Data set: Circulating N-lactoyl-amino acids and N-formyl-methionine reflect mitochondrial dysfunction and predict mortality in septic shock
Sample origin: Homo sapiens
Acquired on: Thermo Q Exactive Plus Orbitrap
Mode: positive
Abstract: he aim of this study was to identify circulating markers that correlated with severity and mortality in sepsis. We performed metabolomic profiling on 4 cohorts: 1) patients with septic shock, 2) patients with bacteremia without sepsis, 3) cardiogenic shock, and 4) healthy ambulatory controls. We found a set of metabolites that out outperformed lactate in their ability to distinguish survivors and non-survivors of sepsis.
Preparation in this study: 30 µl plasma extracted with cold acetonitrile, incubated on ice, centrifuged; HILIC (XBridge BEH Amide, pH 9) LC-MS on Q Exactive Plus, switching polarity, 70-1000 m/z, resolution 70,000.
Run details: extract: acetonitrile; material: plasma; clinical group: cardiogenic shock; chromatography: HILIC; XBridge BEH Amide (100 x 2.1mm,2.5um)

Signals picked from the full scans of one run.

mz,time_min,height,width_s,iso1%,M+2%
849.772,2.06,4.0e4,19,-,-
800.670,2.06,4.0e4,8,-,-
706.584,2.06,4.0e4,8,-,-
178.035,2.06,3.9e4,72,-,-
477.213,2.06,3.0e4,11,-,-
589.302,2.06,3.0e4,8,-,-
118.086,2.08,8.3e5,19,6,-
568.339,2.08,5.5e5,28,-,-
496.370,2.08,3.9e5,10,-,-
102.091,2.08,3.4e5,8,-,-
126.091,2.08,2.6e5,13,-,-
212.118,2.08,2.3e5,19,19,-
780.455,2.08,1.8e5,10,52,-
302.243,2.08,1.2e5,21,-,-
574.316,2.08,9.6e4,27,-,-
173.078,2.08,9.1e4,8,-,-
524.412,2.08,8.3e4,13,-,-
79.021,2.08,8.1e4,11,-,-
478.196,2.08,7.8e4,41,-,-
415.146,2.08,7.6e4,17,-,-
524.402,2.08,7.6e4,11,-,-
522.387,2.08,7.4e4,25,-,-
182.129,2.08,7.4e4,12,-,-
552.402,2.08,6.5e4,23,-,-
551.389,2.08,6.1e4,23,-,-
804.454,2.08,5.6e4,12,-,-
243.072,2.08,5.3e4,10,-,-
143.118,2.08,5.3e4,8,-,-
198.185,2.08,4.4e4,22,-,-
511.394,2.08,4.3e4,24,-,-
325.134,2.08,4.3e4,17,-,-
225.074,2.08,4.3e4,10,-,-
284.116,2.08,4.2e4,14,-,-
382.295,2.08,4.1e4,16,-,-
266.133,2.08,3.4e4,12,-,-
291.206,2.08,3.3e4,8,-,-
231.124,2.10,3.4e5,12,-,-
161.082,2.10,3.1e5,11,-,-
118.122,2.10,2.9e5,36,-,-
329.127,2.10,1.1e5,12,-,-
240.232,2.10,1.0e5,24,-,-
462.201,2.10,8.4e4,26,-,-
204.090,2.10,8.1e4,13,-,-
387.115,2.10,6.8e4,13,-,-
271.116,2.10,5.2e4,11,-,-
131.060,2.10,4.8e4,12,-,-
442.352,2.10,3.9e4,6,-,-
317.149,2.10,3.6e4,8,-,-
464.181,2.10,3.5e4,11,-,-
599.503,2.10,3.4e4,7,-,-
464.313,2.10,3.4e4,22,-,-
313.153,2.10,3.2e4,13,-,-
538.386,2.12,6.3e4,23,-,-
880.589,2.12,4.7e4,8,-,-
564.358,2.12,4.2e4,14,-,-
359.221,2.14,1.6e5,24,24,-
217.107,2.14,5.1e4,67,-,-
134.117,2.14,3.7e4,25,-,-
88.076,2.16,4.1e5,12,-,-
86.096,2.16,2.2e5,7,-,-
219.124,2.16,1.8e5,10,-,-
340.248,2.16,1.6e5,23,-,-
250.131,2.16,1.4e5,13,-,-
333.144,2.16,1.2e5,20,-,-
313.133,2.16,7.1e4,16,-,-
232.127,2.16,6.2e4,7,-,-
366.263,2.16,5.2e4,25,-,-
331.058,2.16,4.9e4,7,-,-
310.889,2.16,4.3e4,6,-,-
329.061,2.16,3.9e4,10,-,-
434.240,2.16,3.6e4,22,-,-
852.558,2.16,3.5e4,7,-,-
85.028,2.16,3.2e4,8,-,-
112.112,2.16,3.1e4,16,-,-
104.070,2.18,3.2e5,11,-,-
315.264,2.18,1.1e5,23,-,-
363.030,2.18,8.2e4,11,-,-
361.032,2.18,6.9e4,11,-,-
166.086,2.18,6.5e4,11,-,-
659.289,2.18,5.7e4,25,-,-
110.060,2.18,4.7e4,7,-,-
327.008,2.18,4.5e4,32,-,-
170.100,2.18,4.4e4,13,-,-
140.011,2.18,4.2e4,27,-,-
331.267,2.18,3.3e4,8,-,-
130.159,2.20,4.6e5,6,-,-
72.081,2.20,1.3e5,7,-,-
243.134,2.20,4.2e4,18,-,-
181.170,2.20,3.6e4,18,-,-
74.096,2.22,2.4e5,8,-,-
548.369,2.22,1.5e5,27,43,-
307.201,2.22,5.8e4,17,-,-
86.094,2.22,2.9e4,16,-,-
298.133,2.24,4.5e5,14,-,-
569.342,2.24,1.9e5,28,-,-
154.063,2.24,1.0e5,11,-,-
136.076,2.24,4.6e4,61,-,-
194.092,2.24,3.1e4,6,-,-
164.074,2.24,2.9e4,5,-,-
526.377,2.26,6.9e5,27,-,-
